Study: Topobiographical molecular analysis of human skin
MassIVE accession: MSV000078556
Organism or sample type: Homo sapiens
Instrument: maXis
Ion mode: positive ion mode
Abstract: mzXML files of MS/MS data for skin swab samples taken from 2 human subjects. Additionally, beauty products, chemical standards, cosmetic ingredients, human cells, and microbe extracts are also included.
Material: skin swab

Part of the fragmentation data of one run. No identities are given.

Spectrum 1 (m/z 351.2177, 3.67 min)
```
133.0983 = 5
141.1201 = 4
165.0984 = 7
169.0949 = 4
173.0555 = 4
187.1111 = 5
205.1042 = 5
213.0733 = 4
270.1570 = 5
272.0197 = 4
288.1699 = 4
289.8633 = 5
291.1544 = 4
305.1781 = 4
315.2315 = 5
317.1654 = 4
349.1952 = 11
351.2152 = 100
```

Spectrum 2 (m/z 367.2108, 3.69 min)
```
99.0422 = 3
145.1016 = 3
151.0458 = 4
195.0981 = 14
196.1081 = 6
227.1088 = 3
234.1043 = 4
243.1015 = 3
243.1419 = 3
316.1747 = 3
317.1335 = 3
321.2291 = 3
324.6663 = 3
353.1626 = 3
365.1356 = 100
365.1901 = 9
365.3116 = 4
367.2108 = 13
```

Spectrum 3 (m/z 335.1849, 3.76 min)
```
103.0543 = 12
105.0346 = 16
106.0355 = 9
120.0810 = 14
134.0979 = 10
136.0435 = 10
149.0633 = 22
150.0608 = 69
183.0376 = 9
192.9985 = 9
271.1464 = 10
291.1746 = 10
298.2055 = 10
315.1078 = 10
325.0388 = 10
333.1666 = 20
333.2026 = 13
335.1841 = 100
```

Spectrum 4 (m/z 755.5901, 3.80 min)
```
96.0788 = 19
110.0719 = 18
129.1022 = 100
130.1074 = 24
157.0993 = 20
171.1123 = 20
175.1128 = 17
183.1103 = 18
214.1194 = 24
215.1405 = 26
225.0966 = 18
225.1282 = 18
299.2054 = 21
365.1341 = 21
423.2027 = 20
734.0696 = 24
753.0807 = 21
755.5884 = 27
```

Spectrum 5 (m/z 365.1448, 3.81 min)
```
109.0643 = 51
117.0543 = 51
121.0983 = 51
149.0293 = 51
151.0433 = 56
157.0844 = 47
193.0870 = 49
219.1396 = 51
243.7260 = 60
261.1066 = 53
263.1259 = 56
282.1132 = 49
312.6913 = 71
318.1207 = 62
323.1169 = 49
339.1581 = 53
362.1856 = 100
363.1881 = 84
```

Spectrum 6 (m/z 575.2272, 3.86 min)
```
129.0997 = 6
133.0867 = 8
135.0805 = 5
163.0330 = 5
179.0010 = 5
232.1220 = 5
261.1091 = 32
313.1414 = 5
335.1968 = 5
337.1040 = 100
338.1037 = 26
339.1119 = 6
365.1334 = 10
366.1328 = 6
367.1950 = 6
433.2585 = 5
455.1647 = 6
511.9698 = 5
```

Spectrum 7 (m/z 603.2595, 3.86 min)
```
109.0373 = 8
167.1073 = 7
201.0355 = 7
214.1280 = 8
244.1390 = 8
252.1662 = 8
261.1100 = 32
276.0547 = 8
359.2302 = 8
365.1367 = 100
366.1372 = 30
366.1920 = 8
376.2376 = 8
391.2122 = 9
431.2413 = 8
580.2993 = 7
585.2527 = 8
603.2616 = 16
```

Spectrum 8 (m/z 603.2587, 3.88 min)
```
105.0325 = 6
109.0664 = 6
111.0710 = 7
131.0848 = 6
155.1318 = 7
221.1380 = 6
253.0967 = 6
261.1138 = 29
265.1671 = 6
300.2209 = 6
343.0173 = 6
365.1356 = 100
366.1373 = 17
367.1511 = 9
381.1204 = 6
384.2514 = 6
443.2269 = 7
473.2500 = 6
```

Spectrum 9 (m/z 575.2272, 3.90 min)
```
125.0620 = 8
143.0825 = 8
167.0688 = 7
257.1730 = 7
261.1112 = 39
263.1174 = 7
293.0402 = 8
309.1329 = 7
337.1053 = 100
338.1063 = 32
339.1098 = 9
343.2309 = 7
405.9061 = 7
485.3112 = 7
519.2701 = 7
536.1415 = 7
544.9567 = 8
564.1952 = 7
```

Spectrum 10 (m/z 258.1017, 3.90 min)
```
95.0855 = 9
99.0857 = 11
105.0336 = 55
106.0364 = 11
125.0998 = 10
155.1417 = 10
163.0754 = 100
164.0761 = 9
165.0779 = 9
170.9823 = 10
181.0873 = 10
201.0524 = 9
208.1736 = 9
217.1029 = 10
235.1245 = 13
239.1290 = 23
256.2597 = 17
258.0984 = 25
```

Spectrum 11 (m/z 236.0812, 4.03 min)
```
105.0339 = 29
117.0913 = 9
123.0437 = 4
155.0685 = 1
163.0756 = 100
234.0785 = 1
236.0794 = 13
```

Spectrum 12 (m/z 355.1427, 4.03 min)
```
106.0355 = 3
126.0445 = 3
138.0430 = 3
145.0166 = 9
155.0704 = 11
163.0271 = 3
181.0618 = 5
185.0526 = 3
214.0859 = 5
229.0798 = 4
236.0801 = 100
237.0876 = 5
255.0530 = 4
261.1285 = 5
273.0614 = 11
291.0755 = 10
352.2106 = 3
353.2239 = 3
```

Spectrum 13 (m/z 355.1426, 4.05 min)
```
115.0347 = 8
147.0119 = 8
155.0697 = 34
192.0910 = 7
199.1325 = 7
234.1166 = 9
236.0799 = 100
237.0432 = 8
237.0830 = 23
255.1652 = 8
258.1051 = 7
263.0702 = 7
266.0909 = 7
273.0664 = 10
291.0714 = 9
309.0877 = 7
353.0881 = 7
355.1405 = 13
```

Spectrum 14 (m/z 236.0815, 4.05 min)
```
105.0336 = 26
117.0918 = 10
123.0443 = 1
163.0755 = 100
236.0834 = 1
```

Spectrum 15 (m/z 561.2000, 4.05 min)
```
103.0795 = 10
160.9909 = 20
178.9990 = 43
197.0116 = 48
212.1369 = 11
215.0231 = 36
225.1148 = 11
261.1122 = 26
295.0857 = 21
313.0975 = 14
323.0801 = 100
324.0823 = 26
341.0885 = 88
356.1808 = 10
431.7249 = 11
465.1409 = 10
515.1947 = 30
516.2047 = 14
```

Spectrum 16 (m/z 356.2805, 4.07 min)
```
105.0693 = 7
116.0713 = 7
140.1463 = 7
163.0722 = 9
190.0792 = 7
193.1230 = 7
199.1513 = 8
215.1276 = 7
223.1711 = 7
236.0803 = 14
249.1539 = 7
252.1727 = 7
263.1573 = 7
269.0863 = 7
313.0538 = 6
341.1826 = 7
353.1666 = 7
356.2782 = 100
```

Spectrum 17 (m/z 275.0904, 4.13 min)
```
95.0488 = 7
105.0347 = 5
105.0673 = 6
118.0980 = 7
121.1021 = 5
152.9506 = 7
157.0995 = 5
159.1020 = 7
162.9140 = 5
173.0871 = 7
184.8635 = 5
192.1821 = 6
207.0910 = 5
211.9779 = 5
231.1057 = 6
267.1299 = 6
273.1788 = 7
275.0892 = 100
```

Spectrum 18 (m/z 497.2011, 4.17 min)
```
113.0579 = 7
194.0553 = 7
197.1502 = 10
219.0752 = 6
261.1104 = 100
262.1122 = 25
273.0602 = 6
290.2257 = 7
331.1614 = 7
373.2358 = 7
424.2388 = 7
437.1789 = 10
438.1810 = 9
488.6945 = 6
494.3332 = 8
495.2369 = 7
495.2911 = 7
497.2006 = 55
```

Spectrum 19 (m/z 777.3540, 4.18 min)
```
110.0758 = 9
129.1054 = 10
133.1062 = 9
173.1314 = 9
199.1794 = 8
215.1135 = 9
237.1197 = 9
261.1806 = 9
263.1637 = 15
265.1446 = 9
294.1715 = 8
306.1689 = 8
466.7459 = 10
533.7368 = 9
719.3694 = 10
758.3812 = 9
760.4468 = 9
777.3524 = 100
```

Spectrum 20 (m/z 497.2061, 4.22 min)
```
127.0129 = 6
138.0639 = 6
143.1039 = 8
194.0219 = 6
197.0161 = 7
216.1490 = 7
245.1373 = 6
259.0936 = 100
260.0995 = 10
261.1088 = 66
262.1097 = 10
403.2467 = 7
437.1806 = 10
437.2407 = 7
452.9152 = 7
479.2769 = 7
495.3389 = 11
497.2025 = 49
```

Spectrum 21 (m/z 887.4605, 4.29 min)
```
93.0742 = 12
121.0481 = 12
129.1002 = 15
167.0894 = 11
204.0889 = 10
210.0923 = 11
219.1426 = 10
244.1081 = 13
299.2160 = 11
398.2715 = 10
438.2642 = 12
451.2751 = 11
455.2261 = 100
456.2276 = 28
609.8248 = 12
775.1175 = 11
804.0226 = 12
824.1154 = 12
```

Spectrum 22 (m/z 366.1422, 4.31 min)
```
143.0778 = 30
160.9756 = 32
169.0820 = 32
195.0925 = 32
209.0525 = 32
223.0729 = 32
231.1296 = 27
237.9960 = 33
243.0954 = 42
252.1252 = 27
263.1733 = 32
279.1522 = 33
301.0864 = 27
305.1767 = 36
329.2249 = 37
334.2076 = 32
349.1983 = 29
366.1383 = 100
```

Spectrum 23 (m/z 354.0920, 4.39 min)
```
104.0480 = 4
114.0898 = 5
121.1049 = 5
128.0570 = 4
147.9826 = 5
167.0722 = 7
168.0825 = 22
169.0876 = 7
171.1046 = 5
181.0757 = 12
182.0771 = 7
185.0023 = 5
189.1127 = 7
202.1026 = 4
249.0409 = 5
351.2130 = 17
352.2187 = 13
354.0892 = 100
```

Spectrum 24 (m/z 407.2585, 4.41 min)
```
98.9729 = 41
99.0323 = 53
121.0388 = 73
131.0829 = 43
149.0220 = 49
201.1089 = 49
217.1382 = 61
229.1449 = 61
309.0492 = 45
365.1521 = 57
369.2162 = 49
371.2450 = 53
372.2445 = 100
387.2372 = 51
388.2580 = 47
389.2374 = 43
405.2268 = 96
405.2816 = 49
```

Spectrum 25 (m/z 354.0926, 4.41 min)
```
109.0270 = 3
130.0650 = 3
137.0961 = 3
151.0727 = 5
167.0754 = 3
167.1100 = 5
168.0806 = 9
169.0858 = 8
181.0774 = 11
184.9996 = 3
193.0870 = 3
228.0117 = 3
235.1368 = 3
251.0751 = 3
289.0683 = 3
351.2172 = 5
352.2155 = 3
354.0896 = 100
```

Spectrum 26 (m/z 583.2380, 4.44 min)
```
91.0520 = 7
99.0461 = 7
117.0708 = 13
124.0827 = 8
128.0636 = 7
133.0865 = 7
135.0769 = 10
143.0846 = 8
159.1068 = 8
212.1456 = 7
337.1029 = 9
347.2690 = 8
353.2225 = 7
523.2122 = 11
567.3073 = 8
580.3548 = 10
581.3390 = 10
583.2334 = 100
```

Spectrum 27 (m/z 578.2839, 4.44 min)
```
133.0866 = 15
155.1046 = 11
159.1161 = 15
164.1074 = 13
175.0963 = 12
177.1127 = 22
201.1274 = 12
221.1363 = 23
261.1107 = 19
261.1497 = 12
262.1118 = 13
319.1869 = 12
321.1630 = 12
337.1027 = 100
365.1342 = 23
441.2141 = 49
501.2363 = 13
576.3130 = 20
```

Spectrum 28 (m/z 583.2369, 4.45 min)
```
115.0560 = 8
124.0811 = 9
129.0783 = 8
129.1009 = 7
133.0829 = 15
135.0921 = 7
147.0915 = 7
155.0972 = 13
160.9883 = 8
177.1195 = 11
183.1158 = 7
199.1176 = 8
221.1381 = 12
283.1309 = 11
415.2852 = 8
523.2180 = 12
581.2197 = 9
583.2356 = 100
```

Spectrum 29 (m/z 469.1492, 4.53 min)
```
121.0678 = 3
146.0420 = 2
146.0925 = 2
156.0818 = 2
165.0883 = 2
176.1530 = 2
187.0269 = 2
219.8803 = 2
227.0999 = 2
234.0770 = 2
239.0770 = 2
261.1085 = 8
262.1197 = 2
435.2807 = 3
466.2415 = 3
467.2215 = 3
467.2630 = 5
469.1481 = 100
```

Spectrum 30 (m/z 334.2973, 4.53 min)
```
105.0337 = 16
106.0363 = 8
114.0940 = 8
145.0849 = 6
147.1108 = 6
149.0599 = 62
150.0640 = 27
151.0971 = 8
168.1139 = 7
205.1583 = 6
225.0491 = 7
279.1944 = 7
280.2529 = 7
291.8877 = 6
305.1642 = 7
311.1929 = 8
332.2005 = 8
334.2947 = 100
```

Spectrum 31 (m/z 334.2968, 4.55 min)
```
105.0341 = 44
106.0395 = 15
143.9877 = 15
149.0584 = 100
150.0639 = 40
153.9923 = 14
155.1071 = 12
183.9130 = 12
200.1345 = 15
227.1312 = 9
228.8891 = 13
260.2143 = 23
278.2096 = 14
281.0956 = 15
283.2263 = 12
324.1793 = 12
332.1933 = 14
334.2956 = 68
```

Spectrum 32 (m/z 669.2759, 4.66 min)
```
91.0576 = 8
107.0872 = 9
128.0592 = 8
133.0592 = 8
141.0735 = 10
145.0608 = 8
155.0847 = 8
157.0444 = 10
163.0711 = 9
222.1295 = 8
227.1387 = 9
282.2834 = 9
285.0360 = 8
391.1258 = 9
400.2458 = 9
483.0800 = 10
508.2875 = 9
669.2695 = 100
```

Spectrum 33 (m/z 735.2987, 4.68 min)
```
115.0857 = 10
123.0842 = 8
162.0747 = 8
171.0732 = 8
176.0947 = 8
229.0935 = 9
244.1171 = 8
293.1694 = 8
298.1985 = 11
326.0001 = 9
342.1891 = 10
496.1989 = 9
505.5745 = 10
591.2029 = 10
598.8173 = 8
618.0563 = 9
626.1644 = 9
735.2958 = 100
```

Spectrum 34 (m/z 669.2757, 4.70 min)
```
91.0527 = 12
123.0402 = 8
133.0822 = 9
149.1069 = 9
169.1021 = 17
227.1398 = 16
261.1001 = 9
280.2661 = 17
309.1399 = 9
316.2780 = 20
355.1794 = 9
438.2223 = 10
464.2790 = 9
483.7838 = 8
544.9939 = 8
610.2616 = 16
643.2250 = 9
669.2728 = 100
```

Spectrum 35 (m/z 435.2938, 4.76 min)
```
93.0607 = 23
111.0730 = 23
121.0394 = 100
139.0482 = 34
147.1034 = 25
150.0309 = 24
153.9379 = 22
186.9370 = 24
217.1527 = 22
280.2261 = 23
331.1467 = 29
342.1488 = 29
346.2099 = 29
357.0966 = 24
375.2510 = 24
416.2661 = 24
433.2165 = 23
433.2670 = 43
```

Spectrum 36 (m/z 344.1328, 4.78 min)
```
105.0326 = 17
110.9075 = 6
111.0437 = 7
145.0160 = 9
150.0552 = 5
155.0708 = 12
163.0292 = 7
163.0751 = 34
164.0791 = 11
167.0019 = 5
181.0631 = 5
240.2309 = 7
251.0789 = 22
252.0855 = 7
273.0628 = 7
291.0794 = 7
296.1079 = 5
344.1317 = 100
```

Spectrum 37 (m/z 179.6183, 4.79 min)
```
91.0519 = 28
122.0629 = 24
132.0063 = 33
143.0753 = 27
143.9590 = 29
149.0729 = 31
166.0578 = 35
170.0917 = 27
172.1082 = 100
178.0949 = 28
```

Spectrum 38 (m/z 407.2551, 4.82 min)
```
121.0389 = 15
125.0598 = 6
142.9969 = 6
161.1346 = 6
163.0737 = 6
170.1125 = 5
197.0245 = 5
233.1561 = 6
262.0649 = 6
279.1422 = 6
320.2391 = 5
329.1707 = 5
349.1499 = 6
351.1888 = 5
355.6854 = 5
389.2394 = 24
405.2560 = 14
407.2520 = 100
```

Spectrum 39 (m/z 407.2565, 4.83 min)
```
92.9533 = 5
121.0380 = 18
137.0891 = 4
173.1338 = 5
174.9910 = 5
215.0950 = 5
245.9628 = 5
261.1354 = 5
271.0988 = 5
309.2412 = 5
351.1440 = 5
363.0387 = 5
373.7773 = 6
389.1778 = 5
389.2420 = 27
390.2682 = 5
398.2395 = 5
407.2541 = 100
```

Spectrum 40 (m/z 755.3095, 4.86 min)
```
97.0636 = 7
125.0598 = 7
129.0661 = 9
131.0487 = 7
136.0760 = 7
154.0806 = 11
178.0129 = 8
184.1287 = 7
306.1653 = 8
461.2168 = 7
490.4408 = 10
599.9276 = 7
615.2968 = 11
624.4993 = 9
751.7756 = 9
751.8247 = 7
753.3979 = 8
755.3079 = 100
```

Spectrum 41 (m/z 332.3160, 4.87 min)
```
98.9879 = 7
104.9653 = 7
105.0329 = 36
123.1152 = 7
126.9838 = 7
137.1310 = 7
149.0605 = 100
150.0615 = 10
174.1557 = 8
174.9884 = 7
203.1810 = 7
251.1979 = 8
258.1689 = 8
273.0634 = 7
279.2319 = 8
294.2740 = 17
297.2018 = 7
332.3142 = 52
```

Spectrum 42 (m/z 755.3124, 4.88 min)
```
133.0639 = 6
138.1247 = 4
142.0750 = 4
156.0892 = 4
178.1004 = 4
195.1185 = 7
241.7992 = 4
253.1598 = 10
365.1384 = 13
374.2032 = 7
395.1781 = 4
398.2477 = 4
434.2483 = 4
456.2150 = 5
568.3353 = 4
653.7667 = 4
753.4077 = 5
755.3107 = 100
```

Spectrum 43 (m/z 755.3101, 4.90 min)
```
141.0673 = 8
143.0720 = 7
143.0863 = 11
145.0992 = 7
155.0840 = 12
166.0834 = 7
167.0832 = 8
181.1141 = 8
210.1405 = 8
253.1584 = 14
296.1081 = 8
324.0432 = 8
347.2430 = 8
455.1995 = 8
485.5303 = 9
488.2636 = 8
614.2889 = 15
755.3053 = 100
```

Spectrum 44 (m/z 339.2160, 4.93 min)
```
109.0618 = 6
129.0760 = 6
157.1068 = 6
193.1616 = 7
221.0168 = 7
223.0628 = 7
257.2527 = 7
265.2092 = 7
275.1603 = 6
293.2071 = 7
296.0499 = 6
313.1943 = 7
321.2076 = 8
323.2205 = 6
332.2114 = 6
337.1038 = 100
337.1947 = 6
337.2229 = 6
```

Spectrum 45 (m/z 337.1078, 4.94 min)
```
116.9962 = 4
143.0040 = 4
151.0604 = 4
155.0624 = 4
189.1099 = 3
199.0726 = 3
205.1212 = 4
209.1617 = 5
259.9993 = 4
261.0873 = 3
273.1094 = 4
284.8783 = 4
324.1434 = 5
335.2193 = 11
337.1051 = 100
```

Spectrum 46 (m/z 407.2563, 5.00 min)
```
105.0325 = 8
112.9923 = 8
121.0379 = 19
121.1027 = 8
130.9758 = 8
153.0930 = 7
197.0244 = 7
255.1681 = 7
330.3042 = 7
334.7201 = 8
339.2166 = 7
341.0684 = 8
361.1697 = 7
362.2058 = 8
372.1838 = 7
389.2453 = 28
390.2545 = 14
407.2532 = 100
```

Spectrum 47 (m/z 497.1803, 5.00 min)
```
147.1131 = 6
153.0536 = 6
163.1142 = 6
215.1300 = 5
221.1645 = 5
261.1121 = 16
261.1579 = 6
263.1119 = 5
294.1781 = 5
299.1505 = 6
336.0346 = 5
385.1054 = 7
412.1831 = 5
465.1833 = 5
488.2195 = 5
495.2890 = 7
495.3209 = 8
497.1777 = 100
```

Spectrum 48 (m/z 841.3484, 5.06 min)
```
105.0693 = 13
115.0516 = 8
135.0805 = 7
143.0844 = 10
167.0996 = 7
190.0818 = 7
221.1308 = 9
421.1993 = 10
481.2158 = 10
520.2855 = 7
541.2327 = 17
601.2675 = 14
602.2769 = 9
655.1397 = 8
663.2716 = 9
670.2950 = 7
713.1962 = 8
841.3429 = 100
```

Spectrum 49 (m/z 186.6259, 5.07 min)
```
105.9310 = 16
117.0629 = 23
128.9472 = 17
143.9924 = 17
147.0600 = 19
155.0351 = 19
155.0748 = 20
156.0805 = 20
157.0967 = 21
163.9380 = 34
165.9655 = 19
171.0550 = 21
171.0998 = 46
176.1106 = 27
178.8547 = 18
179.1127 = 100
180.1173 = 20
185.0633 = 19
```

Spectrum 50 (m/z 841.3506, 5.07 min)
```
91.0550 = 6
145.1015 = 10
147.1179 = 7
167.0841 = 6
191.0836 = 6
193.0946 = 6
220.1199 = 6
221.1296 = 12
273.1093 = 6
399.1089 = 7
421.1964 = 9
439.2050 = 10
497.2270 = 7
541.2338 = 13
826.4622 = 6
837.4180 = 10
839.3268 = 7
841.3457 = 100
```

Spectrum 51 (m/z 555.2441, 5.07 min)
```
107.0862 = 7
117.0704 = 11
118.0740 = 6
128.1109 = 6
131.0861 = 9
145.0983 = 8
209.1184 = 6
265.2123 = 6
267.1540 = 5
293.2162 = 9
347.1761 = 5
364.2671 = 5
399.1956 = 6
430.2549 = 6
436.5298 = 6
495.2147 = 8
521.5333 = 7
555.2420 = 100
```

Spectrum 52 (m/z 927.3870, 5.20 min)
```
129.1038 = 8
141.0704 = 9
143.0896 = 9
206.1019 = 8
305.1891 = 16
359.1587 = 7
508.2338 = 9
543.9645 = 12
565.9677 = 15
568.2535 = 8
687.2960 = 9
791.0012 = 13
807.3323 = 13
923.0142 = 59
924.0138 = 18
925.0222 = 10
925.3577 = 9
927.3832 = 100
```

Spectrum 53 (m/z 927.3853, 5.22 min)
```
177.0894 = 6
221.1349 = 9
247.9335 = 8
278.2924 = 8
305.1875 = 13
341.9305 = 7
365.2064 = 10
425.2343 = 7
447.2165 = 7
507.2389 = 7
567.2542 = 7
627.2761 = 19
688.3006 = 10
747.3194 = 9
791.9811 = 7
923.0193 = 36
924.0114 = 16
927.3821 = 100
```

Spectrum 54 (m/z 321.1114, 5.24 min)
```
103.0572 = 3
105.0333 = 3
115.0532 = 4
118.0481 = 3
132.0589 = 3
157.0968 = 3
177.0870 = 3
181.1033 = 3
185.0945 = 3
203.0965 = 3
239.0892 = 3
252.1171 = 3
264.9761 = 3
284.0299 = 3
293.8951 = 3
301.1104 = 3
303.2325 = 3
321.1097 = 100
```

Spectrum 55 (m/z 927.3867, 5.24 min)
```
107.0513 = 9
179.0843 = 10
207.1125 = 12
221.1301 = 10
247.1508 = 10
305.1888 = 10
365.2174 = 9
417.1956 = 10
447.2292 = 12
678.9778 = 12
747.3271 = 9
790.9948 = 14
923.0135 = 40
924.0141 = 28
924.4227 = 13
925.0110 = 9
925.4368 = 15
927.3804 = 100
```

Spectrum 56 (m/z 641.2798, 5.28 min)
```
123.0821 = 5
129.0719 = 5
133.0844 = 5
145.1007 = 8
160.1215 = 5
170.1010 = 5
212.1135 = 6
259.1716 = 8
277.0863 = 5
302.1739 = 6
331.1973 = 6
335.2169 = 5
337.1011 = 7
560.2975 = 5
577.2523 = 8
595.3486 = 5
611.2343 = 5
641.2778 = 100
```

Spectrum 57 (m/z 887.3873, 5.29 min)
```
112.0475 = 4
120.0809 = 4
135.0805 = 5
151.1142 = 4
155.0666 = 6
173.0920 = 4
186.1252 = 5
261.1162 = 5
378.2072 = 5
449.2456 = 5
452.1835 = 5
601.2431 = 5
729.4563 = 4
799.8502 = 5
867.4205 = 4
883.4272 = 5
885.3588 = 5
887.3862 = 100
```

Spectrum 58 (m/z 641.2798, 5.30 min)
```
91.0558 = 8
105.0672 = 8
125.0620 = 8
145.1040 = 8
157.0979 = 12
221.1409 = 17
225.1654 = 8
227.1268 = 10
275.2097 = 9
276.1836 = 8
300.2883 = 14
338.1117 = 8
366.0035 = 8
369.1904 = 8
435.0981 = 8
581.2576 = 9
639.3260 = 8
641.2767 = 100
```

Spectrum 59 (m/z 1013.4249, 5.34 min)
```
111.0814 = 11
145.1030 = 14
155.0871 = 12
171.1159 = 13
193.0979 = 13
206.0999 = 12
248.1559 = 11
307.1539 = 11
331.2034 = 12
423.2029 = 11
429.2410 = 17
441.2157 = 11
451.2504 = 13
533.2463 = 15
653.2872 = 23
872.3952 = 14
1010.4567 = 15
1013.4162 = 100
```

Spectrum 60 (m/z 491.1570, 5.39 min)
```
105.0334 = 13
149.0600 = 20
150.0614 = 2
160.9902 = 2
178.9998 = 4
249.0454 = 2
267.0536 = 4
268.0573 = 2
285.0622 = 3
334.0963 = 100
335.1007 = 10
336.0956 = 3
353.0681 = 1
371.0802 = 6
389.0910 = 3
475.1058 = 13
476.1112 = 5
477.1132 = 2
```

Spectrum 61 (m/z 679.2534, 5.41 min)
```
105.0345 = 5
163.1041 = 5
168.1060 = 6
187.1110 = 6
239.0307 = 6
279.1587 = 6
280.0064 = 5
283.1693 = 5
293.0470 = 5
335.1604 = 5
337.1034 = 34
338.1039 = 6
340.1143 = 5
345.2302 = 5
365.1344 = 100
366.1374 = 19
502.7487 = 6
506.2946 = 5
```

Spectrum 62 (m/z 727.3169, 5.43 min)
```
109.1017 = 9
121.1000 = 8
130.1580 = 6
131.0896 = 6
145.1052 = 10
155.0932 = 6
225.1639 = 11
227.1238 = 9
285.1848 = 12
337.1043 = 15
346.2143 = 6
349.1871 = 6
411.2356 = 14
416.0634 = 7
449.6714 = 6
547.2568 = 9
676.2383 = 6
727.3146 = 100
```

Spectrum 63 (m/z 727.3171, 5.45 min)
```
93.0645 = 4
119.0854 = 9
147.1180 = 4
157.1002 = 5
169.0996 = 5
171.1150 = 4
225.1622 = 14
327.2904 = 4
337.1007 = 18
338.1006 = 6
416.0675 = 4
427.2049 = 6
428.2162 = 4
487.2217 = 4
607.2596 = 4
693.4502 = 4
694.4453 = 5
727.3143 = 100
```

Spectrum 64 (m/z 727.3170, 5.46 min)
```
110.1050 = 8
143.0024 = 7
143.0852 = 7
153.0668 = 8
169.0964 = 13
184.0694 = 11
193.1257 = 8
209.1157 = 9
288.1765 = 9
333.2450 = 9
337.1054 = 28
338.1068 = 10
404.1615 = 8
418.2197 = 7
547.2358 = 9
557.3729 = 7
675.3856 = 10
727.3159 = 100
```

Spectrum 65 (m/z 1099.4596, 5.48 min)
```
129.0703 = 10
185.0973 = 7
359.2243 = 8
375.2356 = 8
417.2399 = 11
477.2736 = 16
559.2794 = 8
619.2859 = 9
679.3128 = 18
680.3315 = 10
799.3434 = 8
817.3582 = 12
859.3719 = 10
919.3837 = 12
979.4069 = 10
980.4286 = 9
1095.5226 = 10
1099.4578 = 100
```

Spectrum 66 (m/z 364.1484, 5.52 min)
```
91.0519 = 41
95.0835 = 43
131.9765 = 40
140.9027 = 41
164.0780 = 40
199.1314 = 47
221.1467 = 40
229.9460 = 47
232.0704 = 41
246.1311 = 47
267.2756 = 40
305.1076 = 64
323.1173 = 57
341.0682 = 41
341.1317 = 100
342.1347 = 79
348.2565 = 84
359.1368 = 55
```

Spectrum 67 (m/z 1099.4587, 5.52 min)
```
193.1034 = 10
195.1117 = 11
287.1545 = 9
357.2252 = 9
417.2418 = 9
539.2209 = 7
559.2617 = 17
619.2870 = 8
680.3157 = 11
681.3117 = 8
739.3289 = 7
799.3467 = 11
859.3710 = 12
919.3826 = 8
1095.4923 = 21
1096.4972 = 10
1097.4821 = 7
1099.4534 = 100
```

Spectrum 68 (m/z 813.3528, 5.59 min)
```
181.1049 = 5
209.1321 = 8
251.1767 = 7
262.1656 = 5
311.1986 = 5
393.2008 = 6
432.2453 = 7
453.2253 = 9
454.2238 = 5
457.2582 = 6
513.2416 = 6
549.2523 = 8
550.0601 = 5
673.3321 = 6
732.3394 = 10
763.2866 = 5
809.4045 = 5
813.3511 = 100
```

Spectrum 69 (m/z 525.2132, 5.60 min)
```
163.0812 = 7
164.0806 = 7
166.0859 = 8
199.1623 = 6
213.1137 = 7
223.0965 = 7
233.0801 = 7
293.0572 = 7
299.2536 = 7
302.1635 = 7
306.2103 = 7
312.1605 = 7
409.1297 = 8
442.3416 = 9
481.3159 = 7
516.3202 = 7
523.3602 = 7
525.2094 = 100
```

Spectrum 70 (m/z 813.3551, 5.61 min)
```
143.0856 = 9
145.0680 = 6
157.1033 = 8
171.1175 = 6
183.1156 = 9
185.1355 = 9
195.1175 = 12
197.1363 = 6
209.1289 = 7
222.1117 = 6
223.1460 = 6
251.1776 = 16
311.2003 = 8
431.2329 = 8
732.3489 = 7
809.3926 = 6
811.5509 = 8
813.3502 = 100
```

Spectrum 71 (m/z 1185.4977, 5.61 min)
```
149.0956 = 7
233.1330 = 8
301.1552 = 7
384.2435 = 7
503.2806 = 10
563.3003 = 8
645.3025 = 8
765.3494 = 8
885.3724 = 8
945.4058 = 14
946.4067 = 9
1005.4264 = 10
1006.4352 = 11
1065.4410 = 17
1066.4491 = 10
1126.4834 = 9
1181.5331 = 12
1185.4882 = 100
```

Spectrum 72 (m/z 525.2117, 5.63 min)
```
151.1093 = 3
179.0413 = 3
193.1174 = 3
199.1691 = 10
231.1453 = 4
258.1113 = 3
261.1176 = 3
281.0522 = 3
287.1749 = 3
295.2115 = 3
321.6888 = 4
335.1750 = 3
355.1456 = 3
370.1996 = 4
379.1860 = 3
383.2894 = 3
451.3213 = 4
525.2083 = 100
```

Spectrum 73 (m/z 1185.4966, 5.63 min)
```
95.0506 = 15
167.0810 = 14
170.1047 = 13
207.1159 = 17
221.1320 = 15
235.1479 = 14
443.2566 = 13
705.3236 = 17
825.3660 = 18
885.3895 = 23
945.4138 = 15
1005.4205 = 19
1006.4180 = 17
1065.4600 = 28
1126.4674 = 15
1181.5592 = 30
1182.5479 = 14
1185.4889 = 100
```

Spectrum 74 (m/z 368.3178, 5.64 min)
```
91.0558 = 1
106.0856 = 11
149.1336 = 1
157.0195 = 2
163.1523 = 1
189.1154 = 1
195.8847 = 1
202.0997 = 1
223.1679 = 1
263.2345 = 2
307.2640 = 12
308.2642 = 4
309.2728 = 2
311.1252 = 1
328.2226 = 2
366.1378 = 11
366.3030 = 1
368.3165 = 100
```
